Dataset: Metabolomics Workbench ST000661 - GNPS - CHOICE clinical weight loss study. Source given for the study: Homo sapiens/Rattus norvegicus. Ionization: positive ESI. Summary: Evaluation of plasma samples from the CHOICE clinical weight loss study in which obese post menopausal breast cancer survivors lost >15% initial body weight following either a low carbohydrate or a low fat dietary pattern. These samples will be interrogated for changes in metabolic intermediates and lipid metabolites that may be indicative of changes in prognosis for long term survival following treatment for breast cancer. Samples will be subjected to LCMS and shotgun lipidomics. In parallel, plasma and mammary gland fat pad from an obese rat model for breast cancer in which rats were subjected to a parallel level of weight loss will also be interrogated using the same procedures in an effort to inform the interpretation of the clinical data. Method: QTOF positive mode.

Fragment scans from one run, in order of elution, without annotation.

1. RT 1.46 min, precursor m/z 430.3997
430.401 100
59.063 54
269.165 16
268.174 13
121.086 9
167.094 8
166.092 7
267.159 5
195.035 4

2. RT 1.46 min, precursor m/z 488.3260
391.343 100
195.123 19
408.370 16
428.021 13
447.176 7
488.327 6
428.136 5
408.396 5
391.391 5
294.152 4

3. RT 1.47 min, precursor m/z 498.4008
184.072 100
185.076 43
186.076 29
125.000 11
480.339 10
304.288 9
481.372 6
439.232 6
457.156 6
480.379 4

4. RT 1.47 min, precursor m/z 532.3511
435.369 100
452.394 89
391.276 51
532.353 33
133.084 21
390.280 15
221.143 12
347.323 11
89.062 9
435.392 8
389.267 8
103.037 5
239.154 5

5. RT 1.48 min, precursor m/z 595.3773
595.380 100
457.350 16
401.194 15
551.331 4
535.290 3
535.368 3
317.184 3
401.346 2
289.076 1
577.454 1
317.194 1
367.078 1
593.577 1
535.211 1

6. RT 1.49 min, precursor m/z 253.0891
195.035 100
116.968 84
59.064 47
134.979 7
253.089 7

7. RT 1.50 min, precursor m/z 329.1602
187.110 100
185.082 53
174.990 39
269.179 38
139.001 36
129.020 33
270.147 27
217.033 24
213.076 19
259.153 18
312.153 17
293.009 17
269.193 16
213.126 14

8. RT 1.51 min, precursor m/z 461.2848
232.981 100
461.282 26
148.887 13
195.044 13
250.994 11
59.064 11
267.157 10
146.875 7
285.170 5

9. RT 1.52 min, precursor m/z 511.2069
511.211 100
317.178 37
232.981 20
470.158 12
250.991 4
148.887 3

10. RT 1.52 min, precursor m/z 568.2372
479.185 100
343.201 78
509.249 55
540.234 28
525.192 28
433.163 25

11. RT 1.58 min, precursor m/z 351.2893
333.277 100
235.206 59
333.295 50
166.055 42
315.275 39
121.099 30
195.033 23
149.025 20
217.016 16
81.070 10
67.056 9
149.131 7
121.120 6
117.076 6

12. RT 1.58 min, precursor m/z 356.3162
356.314 100
118.087 47
72.082 34
293.206 27
321.282 21
282.152 17
199.133 11
321.244 11
321.255 11
275.202 10
59.077 6
55.063 4
123.116 4
339.293 4
